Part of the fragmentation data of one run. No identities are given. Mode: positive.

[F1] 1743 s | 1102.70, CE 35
485.26(26)
486.27(19)
607.21(11)
608.31(8)
647.29(33)
648.36(24)
665.26(100)
666.26(70)
891.36(9)
892.35(14)
1043.33(9)
1044.38(20)
1083.66(20)
1084.68(39)

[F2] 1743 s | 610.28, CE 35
195.21(14)
236.18(8)
365.23(12)
366.23(5)
368.21(10)
397.28(100)
398.28(26)
436.14(14)
448.18(95)
449.32(26)
577.33(23)
578.31(8)

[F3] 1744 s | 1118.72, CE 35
486.27(53)
643.27(100)
654.44(56)
753.37(30)
795.32(82)
820.91(59)
956.28(24)
989.26(20)
1057.93(38)
1101.40(29)

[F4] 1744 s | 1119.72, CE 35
618.13(60)
777.27(32)
811.04(100)
871.18(18)
957.56(50)
962.37(32)

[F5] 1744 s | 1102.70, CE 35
485.30(20)
486.28(15)
607.26(10)
647.28(26)
648.27(14)
665.27(100)
666.39(40)
891.45(9)
892.39(10)
970.53(6)
1043.40(15)
1044.46(11)
1083.55(16)
1084.57(26)

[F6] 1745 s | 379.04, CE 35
310.03(40)
310.97(100)

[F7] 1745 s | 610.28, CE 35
195.09(14)
236.17(8)
365.30(13)
366.32(5)
368.17(13)
397.26(100)
398.29(22)
436.13(14)
448.18(99)
449.27(23)
577.28(23)
578.36(9)
592.32(4)

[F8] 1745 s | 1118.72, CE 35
598.14(59)
674.13(60)
682.64(25)
835.04(100)
894.99(71)
1026.42(14)
1056.47(74)
1082.10(26)

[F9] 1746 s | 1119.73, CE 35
472.43(47)
660.18(100)
672.30(34)
822.48(66)
891.65(28)
1017.27(62)
1019.10(47)
1033.27(35)
1036.30(72)
1068.73(48)
1076.64(46)
1101.57(24)

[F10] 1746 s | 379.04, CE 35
310.00(30)
310.98(100)

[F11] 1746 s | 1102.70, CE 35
339.08(7)
485.26(21)
486.23(16)
487.34(7)
607.35(10)
647.33(31)
648.30(19)
665.30(100)
666.32(67)
892.38(13)
1043.56(13)
1044.56(17)
1083.71(18)
1084.60(39)

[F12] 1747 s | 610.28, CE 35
195.14(14)
236.24(7)
365.26(12)
366.26(5)
368.17(12)
397.30(100)
398.28(24)
436.21(13)
448.19(98)
449.22(25)
577.31(22)
578.29(9)

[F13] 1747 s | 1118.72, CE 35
504.31(18)
609.36(5)
988.69(11)
1075.55(10)
1098.59(100)

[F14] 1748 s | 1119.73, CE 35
799.41(10)
810.76(100)
861.52(32)
862.82(28)
957.91(26)
988.40(24)
990.63(25)
1014.77(44)
1091.64(14)

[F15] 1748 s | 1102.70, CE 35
485.28(18)
486.26(23)
607.24(9)
647.41(35)
648.33(23)
665.25(100)
666.20(84)
891.58(11)
892.43(17)
893.34(8)
1043.46(12)
1044.51(20)
1083.51(15)
1084.65(40)

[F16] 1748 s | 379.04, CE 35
309.96(31)
310.95(100)

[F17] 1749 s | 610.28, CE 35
195.10(16)
236.27(10)
365.19(14)
366.26(8)
368.27(10)
397.23(100)
398.27(43)
436.21(14)
437.11(5)
448.20(94)
449.22(44)
577.34(21)
578.32(17)

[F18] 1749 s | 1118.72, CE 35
820.55(53)
840.21(63)
956.54(23)
978.80(30)
1112.58(100)

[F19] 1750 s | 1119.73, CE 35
584.06(11)
809.40(32)
810.45(100)
819.38(16)
1069.00(16)
1091.86(39)
1100.93(75)

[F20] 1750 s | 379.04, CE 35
309.98(31)
310.97(100)

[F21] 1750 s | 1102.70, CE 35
485.29(28)
486.24(22)
607.29(8)
647.34(31)
648.41(22)
665.23(100)
666.36(61)
892.36(13)
893.34(8)
971.40(9)
1043.45(10)
1044.35(16)
1083.58(17)
1084.66(38)

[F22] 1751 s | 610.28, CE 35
195.11(15)
236.14(8)
365.20(12)
366.22(5)
368.22(10)
397.23(97)
398.24(24)
436.15(11)
448.25(100)
449.27(25)
577.26(23)
578.37(9)

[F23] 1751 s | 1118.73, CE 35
501.39(59)
561.27(76)
585.52(61)
667.43(44)
673.42(23)
756.13(100)
777.28(60)
782.43(36)
827.02(20)
996.33(45)
1058.03(95)
1086.53(67)
1100.20(88)

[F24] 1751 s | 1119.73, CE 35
394.40(44)
436.70(11)
631.77(55)
711.74(20)
795.61(100)
896.72(60)
943.88(53)
957.04(50)
998.54(26)

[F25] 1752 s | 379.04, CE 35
310.00(30)
310.98(100)

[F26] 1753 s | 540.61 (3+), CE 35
293.34(13)
378.08(24)
379.18(68)
423.72(43)
453.43(31)
493.81(70)
497.25(91)
512.33(94)
521.60(68)
522.22(29)
522.89(86)
533.14(17)
686.27(24)
736.20(100)

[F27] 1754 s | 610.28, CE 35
195.14(14)
236.19(8)
365.24(11)
366.25(6)
368.17(11)
397.23(99)
398.24(23)
436.20(12)
448.21(100)
449.21(21)
577.25(22)
578.28(9)

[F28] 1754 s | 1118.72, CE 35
542.42(12)
602.66(9)
666.60(28)
837.35(20)
871.87(22)
1047.79(12)
1057.66(37)
1083.83(14)
1103.33(100)

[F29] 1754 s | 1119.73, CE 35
325.28(100)
583.02(95)
602.74(41)
712.23(23)
795.49(53)
910.53(48)
956.33(34)
1039.58(25)
1101.58(46)

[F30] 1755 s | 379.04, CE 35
310.00(34)
310.94(100)

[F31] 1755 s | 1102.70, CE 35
339.26(9)
485.30(23)
486.24(18)
607.27(10)
647.24(35)
648.35(13)
665.28(100)
666.25(46)
891.47(9)
892.42(12)
1043.37(13)
1044.46(13)
1083.71(25)
1084.65(23)

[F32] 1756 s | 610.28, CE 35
195.12(16)
236.18(8)
365.21(11)
366.19(4)
368.25(12)
397.26(100)
398.26(26)
436.11(15)
448.19(97)
449.20(24)
577.27(25)
578.29(9)

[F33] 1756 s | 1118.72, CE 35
486.61(26)
902.80(34)
972.19(58)
1053.67(40)
1074.69(19)
1090.24(100)

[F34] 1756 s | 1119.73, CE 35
542.44(22)
625.36(17)
791.92(100)
795.02(21)
795.68(25)
810.97(47)
828.03(12)
1039.58(32)
1046.41(42)
1073.34(9)
1086.87(32)

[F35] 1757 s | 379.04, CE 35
310.00(32)
310.97(100)

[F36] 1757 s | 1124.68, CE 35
994.63(6)
995.65(7)
1065.67(73)
1066.67(100)
1105.70(16)
1106.68(25)

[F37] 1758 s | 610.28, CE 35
195.11(16)
236.21(8)
365.21(12)
368.20(11)
397.25(99)
398.23(27)
436.23(13)
448.24(100)
449.24(27)
577.28(23)
578.29(11)

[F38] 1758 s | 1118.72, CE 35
502.25(97)
645.37(39)
709.23(68)
760.33(20)
877.34(100)
908.07(11)
959.19(19)
1000.50(17)
1026.73(56)
1082.31(14)
1100.08(30)
1101.79(32)

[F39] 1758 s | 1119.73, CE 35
649.58(72)
812.83(95)
823.69(33)
876.29(49)
988.04(100)
1007.05(18)
1008.96(42)
1044.49(36)
1066.35(17)
1075.67(42)
1102.27(46)

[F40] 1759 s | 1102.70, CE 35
339.19(6)
485.24(19)
486.15(14)
607.22(9)
647.31(32)
648.34(11)
665.24(100)
666.30(35)
891.41(7)
892.42(10)
1043.39(13)
1044.50(10)
1083.55(19)
1084.59(19)

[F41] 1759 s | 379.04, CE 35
310.16(45)
311.02(100)

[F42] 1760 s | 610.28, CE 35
195.11(16)
236.21(7)
365.19(13)
366.33(6)
368.22(10)
397.25(100)
398.21(29)
436.18(12)
448.22(98)
449.33(28)
577.27(23)
578.39(11)

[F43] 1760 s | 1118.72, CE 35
339.26(29)
702.50(16)
751.05(20)
784.57(57)
794.76(20)
876.62(16)
989.48(100)
1032.06(75)
1056.25(19)
1077.53(12)
1100.48(48)

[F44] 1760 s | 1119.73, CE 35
381.39(24)
723.63(91)
795.42(26)
859.27(57)
938.80(45)
987.80(29)
1047.36(68)
1087.00(100)

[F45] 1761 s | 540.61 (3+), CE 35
256.55(24)
310.00(35)
311.31(37)
328.34(36)
329.22(24)
377.60(46)
459.87(37)
481.74(70)
495.06(36)
496.33(46)
512.18(37)
523.29(33)
626.41(47)
736.39(100)

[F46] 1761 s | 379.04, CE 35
310.13(43)
311.02(100)

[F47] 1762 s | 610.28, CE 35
195.15(16)
236.16(7)
365.22(11)
368.17(11)
397.27(95)
398.27(26)
436.16(14)
448.16(100)
449.20(25)
577.26(21)
578.37(9)

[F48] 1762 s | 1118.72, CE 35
549.76(26)
629.38(57)
649.41(48)
729.56(10)
954.55(54)
956.05(100)
1076.02(38)
1081.96(25)
1091.57(13)
1100.23(15)

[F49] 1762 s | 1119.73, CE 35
331.45(13)
695.48(38)
756.94(14)
765.79(7)
795.49(39)
875.05(22)
910.55(9)
947.51(100)
957.43(29)

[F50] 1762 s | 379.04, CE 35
310.03(38)
310.96(100)

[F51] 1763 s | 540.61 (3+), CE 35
207.07(17)
253.30(42)
294.36(22)
310.15(17)
379.13(63)
407.29(41)
423.24(29)
449.22(22)
451.90(34)
475.70(48)
521.87(39)
679.57(49)
736.56(100)
1037.63(27)

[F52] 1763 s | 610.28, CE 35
195.12(14)
236.26(7)
365.26(13)
368.20(11)
397.27(98)
398.27(24)
436.19(13)
448.21(100)
449.23(26)
577.31(22)
578.32(9)

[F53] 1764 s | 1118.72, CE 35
646.56(39)
753.64(33)
992.38(100)
1032.60(41)
1060.39(45)
1082.63(25)

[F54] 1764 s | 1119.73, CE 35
849.06(76)
1007.48(88)
1048.46(100)

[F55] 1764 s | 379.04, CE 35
310.01(33)
311.07(100)

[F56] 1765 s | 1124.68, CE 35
994.57(5)
995.61(7)
1065.65(81)
1066.64(100)
1105.64(17)
1106.62(27)

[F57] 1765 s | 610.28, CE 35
195.12(14)
236.18(7)
365.18(11)
366.27(8)
368.18(11)
397.23(100)
398.24(35)
436.16(16)
448.23(97)
449.22(29)
577.26(22)
578.24(13)

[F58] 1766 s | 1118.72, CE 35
681.33(46)
786.33(45)
894.30(100)
909.44(94)
1023.89(79)
1077.91(95)
1089.58(30)

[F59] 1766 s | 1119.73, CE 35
768.54(15)
907.19(42)
989.57(31)
999.50(100)
1087.55(44)
1099.71(21)
1101.06(81)

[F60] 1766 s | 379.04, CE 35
309.97(32)
310.96(100)

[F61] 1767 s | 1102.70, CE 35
485.26(23)
486.27(21)
607.23(11)
647.32(40)
648.32(21)
665.30(100)
666.31(74)
891.33(9)
892.41(15)
971.47(7)
1043.34(7)
1044.53(21)
1083.59(15)
1084.66(43)

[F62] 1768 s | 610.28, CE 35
195.04(14)
236.21(7)
365.21(11)
368.32(10)
397.23(100)
398.23(27)
436.17(12)
437.18(4)
448.21(90)
449.35(28)
577.29(24)
578.31(9)

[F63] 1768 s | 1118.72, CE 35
568.21(25)
781.80(23)
818.50(13)
892.31(21)
1100.27(22)
1103.73(100)
1117.00(64)

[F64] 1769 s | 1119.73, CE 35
499.07(39)
646.60(12)
863.51(26)
905.02(100)
957.78(20)
1087.07(43)
1101.49(82)

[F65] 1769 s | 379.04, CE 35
309.94(31)
310.96(100)

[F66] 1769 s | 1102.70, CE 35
485.30(26)
486.29(16)
607.24(12)
647.30(33)
648.34(13)
665.26(100)
666.28(40)
891.48(8)
892.39(11)
970.59(7)
1043.43(11)
1044.51(9)
1083.55(24)
1084.58(27)

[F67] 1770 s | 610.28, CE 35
195.06(15)
236.20(8)
365.24(12)
366.30(5)
368.21(10)
397.23(96)
398.30(29)
436.24(14)
448.28(100)
449.24(26)
577.26(21)
578.30(11)

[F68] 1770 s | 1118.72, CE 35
483.88(29)
763.13(31)
1000.48(86)
1045.99(100)
1057.23(45)
1072.56(28)

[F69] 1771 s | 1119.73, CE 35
317.52(17)
655.55(34)
666.32(16)
799.46(79)
884.72(17)
892.40(59)
939.30(13)
964.80(22)
1046.50(27)
1091.55(23)
1092.87(100)
1101.96(38)

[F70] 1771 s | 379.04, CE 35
310.04(38)
310.97(100)

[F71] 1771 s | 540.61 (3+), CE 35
283.46(19)
357.99(22)
376.30(26)
404.43(35)
411.36(30)
441.01(54)
475.49(75)
503.41(54)
508.66(20)
510.92(21)
522.59(30)
526.94(45)
531.33(49)
672.15(100)

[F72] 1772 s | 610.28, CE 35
195.09(17)
236.20(7)
365.30(12)
366.22(4)
368.24(12)
397.22(100)
398.22(29)
436.17(14)
437.22(5)
448.21(93)
449.29(29)
577.30(22)
578.26(11)

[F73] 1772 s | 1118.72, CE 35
801.04(32)
884.35(35)
956.17(87)
1008.72(18)
1039.58(26)
1091.70(100)
1100.32(51)

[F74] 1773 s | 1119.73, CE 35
625.40(9)
876.27(26)
894.87(13)
963.12(14)
965.38(100)
1087.26(38)
1091.49(32)

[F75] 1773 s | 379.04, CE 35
310.02(31)
311.01(100)

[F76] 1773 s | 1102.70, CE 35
339.27(9)
485.22(23)
486.23(27)
607.39(14)
647.33(29)
648.42(25)
665.22(100)
666.36(92)
892.41(15)
971.49(11)
1043.40(10)
1044.39(20)
1083.79(21)
1084.70(41)

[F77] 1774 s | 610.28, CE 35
195.10(14)
236.17(6)
365.24(10)
366.34(6)
368.32(9)
369.27(4)
397.29(94)
398.27(37)
436.18(11)
448.18(100)
449.30(31)
577.29(18)
578.35(14)

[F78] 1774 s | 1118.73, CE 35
661.69(59)
961.78(92)
1028.54(42)
1100.34(100)

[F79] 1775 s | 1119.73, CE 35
451.64(35)
618.26(44)
918.13(24)
919.89(85)
957.40(100)
1016.61(73)
1038.91(40)
1104.28(44)

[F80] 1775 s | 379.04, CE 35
310.00(31)
310.98(100)

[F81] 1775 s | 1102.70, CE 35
339.21(7)
485.32(30)
486.25(17)
607.16(9)
647.29(26)
648.30(21)
665.26(100)
666.34(44)
892.38(16)
971.50(7)
1043.47(15)
1044.48(14)
1083.56(20)
1084.58(23)

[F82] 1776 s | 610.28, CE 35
195.10(15)
236.12(7)
365.28(11)
366.32(4)
368.20(11)
397.27(100)
398.26(25)
436.12(12)
448.22(95)
449.17(24)
577.32(23)
578.34(8)

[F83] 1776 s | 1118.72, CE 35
761.80(7)
793.96(6)
932.93(6)
956.26(8)
983.99(5)
1097.33(100)

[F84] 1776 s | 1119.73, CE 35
648.05(100)
796.81(39)
815.85(76)
823.43(19)
844.18(54)
906.91(29)
1032.54(54)

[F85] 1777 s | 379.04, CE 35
310.00(33)
310.97(100)

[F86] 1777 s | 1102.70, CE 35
485.27(24)
486.24(16)
607.17(7)
647.32(34)
648.39(24)
665.27(100)
666.39(52)
892.43(16)
970.45(7)
971.37(8)
1043.53(11)
1044.46(17)
1083.63(16)
1084.59(39)

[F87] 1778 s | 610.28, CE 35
195.09(15)
236.18(9)
365.28(11)
366.25(5)
368.27(11)
397.30(100)
398.28(29)
436.09(16)
448.18(96)
449.26(27)
577.31(24)
578.32(8)

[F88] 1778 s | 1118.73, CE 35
501.54(91)
667.39(23)
805.18(39)
891.43(50)
990.28(30)
1100.21(100)

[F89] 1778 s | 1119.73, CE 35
503.38(25)
601.40(36)
811.25(100)
896.70(13)
1021.57(100)
1039.45(17)
1047.39(24)
1100.99(91)

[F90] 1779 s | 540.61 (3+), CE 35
243.24(15)
277.17(26)
386.31(26)
407.16(24)
419.22(22)
432.89(15)
449.43(18)
478.25(25)
494.87(22)
522.00(29)
522.74(85)
526.36(18)
704.10(18)
736.57(100)

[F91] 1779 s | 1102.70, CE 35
485.31(23)
486.31(15)
607.27(9)
647.33(32)
648.23(14)
665.29(100)
666.30(58)
891.39(6)
892.35(9)
971.48(7)
1043.37(10)
1044.34(16)
1083.56(15)
1084.66(24)
